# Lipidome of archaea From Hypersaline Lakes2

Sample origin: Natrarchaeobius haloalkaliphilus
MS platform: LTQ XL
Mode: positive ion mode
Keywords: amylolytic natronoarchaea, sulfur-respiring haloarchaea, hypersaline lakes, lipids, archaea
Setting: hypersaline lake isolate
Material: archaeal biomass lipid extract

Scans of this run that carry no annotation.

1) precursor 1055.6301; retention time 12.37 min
539.360 (438), 625.382 (723), 673.040 (430), 711.414 (823), 759.025 (380), 797.394 (742), 883.453 (625), 969.505 (999), 970.513 (456), 1035.330 (435)

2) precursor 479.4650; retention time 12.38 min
133.078 (376), 177.157 (335), 265.248 (84), 283.183 (999), 284.288 (125), 285.311 (471), 286.337 (99), 329.255 (263), 391.448 (161), 435.471 (129)

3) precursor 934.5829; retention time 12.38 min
671.484 (34), 899.076 (38), 899.719 (294), 900.636 (163), 915.453 (26), 917.470 (999), 918.541 (409)

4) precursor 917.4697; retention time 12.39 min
443.423 (57), 457.442 (42), 543.483 (31), 671.503 (110), 771.673 (32), 789.458 (44), 790.497 (23), 799.514 (54), 899.596 (999), 900.663 (302)

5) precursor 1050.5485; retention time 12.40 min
240.925 (410), 327.008 (768), 412.933 (687), 498.922 (903), 517.247 (514), 584.882 (999), 603.182 (550), 671.139 (963), 757.155 (587), 843.042 (420)

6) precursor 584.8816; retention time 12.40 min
240.889 (366), 258.940 (29), 326.174 (287), 327.173 (861), 412.812 (711), 498.906 (999), 517.392 (163)

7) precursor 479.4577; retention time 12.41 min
133.114 (413), 221.089 (89), 265.160 (99), 283.245 (999), 284.280 (145), 285.283 (492), 286.263 (77), 329.242 (321), 391.375 (141), 435.455 (155)

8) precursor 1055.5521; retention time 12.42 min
500.029 (444), 625.389 (826), 672.015 (363), 673.050 (436), 711.457 (910), 797.391 (856), 883.433 (683), 969.531 (999), 970.540 (500), 1035.288 (525)

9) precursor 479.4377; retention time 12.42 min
133.144 (383), 177.199 (336), 221.184 (81), 265.269 (106), 283.216 (999), 284.236 (117), 285.270 (519), 329.291 (263), 391.459 (148), 435.519 (139)

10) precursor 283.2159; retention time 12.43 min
133.124 (847), 177.162 (999), 178.136 (35), 195.190 (127), 221.151 (49), 239.243 (166), 265.230 (118)

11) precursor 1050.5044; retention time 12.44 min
326.995 (687), 413.043 (543), 499.016 (899), 517.155 (500), 584.956 (831), 603.277 (629), 670.929 (999), 689.198 (454), 757.091 (663), 843.024 (465)

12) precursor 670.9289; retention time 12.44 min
154.964 (168), 241.036 (199), 326.784 (103), 497.332 (97), 498.411 (342), 499.144 (577), 572.713 (71), 584.369 (263), 585.091 (999), 637.545 (49)

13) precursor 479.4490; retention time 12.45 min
133.089 (436), 177.136 (387), 221.242 (95), 265.218 (117), 283.260 (999), 284.291 (134), 286.342 (94), 329.224 (284), 391.482 (177), 435.473 (133)

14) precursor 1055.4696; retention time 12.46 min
625.297 (859), 672.044 (548), 673.058 (519), 711.361 (837), 759.109 (427), 797.475 (731), 883.494 (739), 969.596 (999), 970.596 (508), 1035.135 (558)

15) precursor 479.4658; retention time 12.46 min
133.110 (411), 177.178 (345), 221.197 (80), 239.218 (46), 265.221 (90), 283.286 (999), 329.180 (267), 330.261 (72), 391.372 (133), 435.416 (109)

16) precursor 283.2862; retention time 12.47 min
134.169 (37), 177.198 (999), 178.223 (82), 195.170 (231), 221.136 (94), 239.158 (118), 265.209 (143)

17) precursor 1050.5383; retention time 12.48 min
241.006 (413), 326.989 (842), 412.833 (749), 498.920 (887), 517.250 (497), 585.038 (999), 603.205 (720), 671.101 (959), 689.121 (593), 756.936 (864)

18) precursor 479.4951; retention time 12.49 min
177.167 (372), 221.249 (92), 265.265 (65), 283.232 (999), 284.287 (114), 285.258 (486), 286.356 (90), 329.293 (279), 391.346 (139), 435.470 (131)

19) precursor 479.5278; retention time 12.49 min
133.082 (400), 177.158 (371), 221.255 (110), 265.290 (91), 283.236 (999), 285.294 (440), 329.174 (307), 330.287 (67), 391.451 (166), 435.428 (137)

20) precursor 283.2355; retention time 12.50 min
133.149 (999), 151.104 (23), 177.123 (866), 178.015 (28), 195.250 (205), 221.178 (97), 239.153 (137), 265.208 (172)

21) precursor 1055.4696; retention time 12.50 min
499.998 (403), 625.385 (783), 672.028 (443), 711.353 (788), 797.382 (863), 798.543 (402), 883.487 (642), 969.568 (999), 970.601 (486), 1035.232 (523)

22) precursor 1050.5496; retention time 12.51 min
326.966 (676), 412.848 (678), 431.227 (381), 498.904 (784), 517.233 (429), 585.028 (833), 603.200 (524), 670.994 (999), 757.165 (609), 843.135 (412)

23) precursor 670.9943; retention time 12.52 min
241.280 (125), 412.910 (261), 497.520 (53), 498.991 (999), 584.838 (761)

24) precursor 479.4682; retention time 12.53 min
133.086 (446), 177.193 (385), 221.217 (77), 283.256 (999), 284.264 (124), 285.272 (460), 286.322 (76), 329.205 (295), 391.401 (135), 435.452 (99)

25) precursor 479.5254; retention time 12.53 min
177.171 (336), 221.159 (74), 265.192 (78), 283.214 (999), 284.246 (110), 285.245 (464), 286.261 (88), 329.248 (329), 391.360 (129), 435.460 (125)

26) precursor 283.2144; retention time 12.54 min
89.111 (513), 177.109 (999), 178.196 (107), 196.230 (37), 221.183 (68), 265.309 (84)

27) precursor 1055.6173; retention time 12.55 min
539.271 (354), 625.364 (818), 711.424 (840), 712.460 (315), 797.457 (870), 798.622 (340), 883.318 (714), 884.501 (525), 969.508 (999), 970.538 (537)

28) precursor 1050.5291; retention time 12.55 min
240.909 (406), 327.032 (875), 413.033 (602), 431.098 (515), 499.060 (781), 517.167 (573), 584.980 (935), 603.204 (539), 670.925 (999), 756.943 (867)

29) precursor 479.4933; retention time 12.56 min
133.063 (417), 177.111 (362), 221.157 (87), 265.243 (99), 283.242 (999), 285.319 (431), 329.217 (275), 330.304 (61), 391.465 (146), 435.358 (109)

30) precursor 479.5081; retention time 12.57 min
133.090 (450), 177.144 (354), 265.162 (107), 283.245 (999), 284.328 (148), 285.320 (533), 286.284 (97), 329.203 (288), 391.418 (150), 435.389 (123)
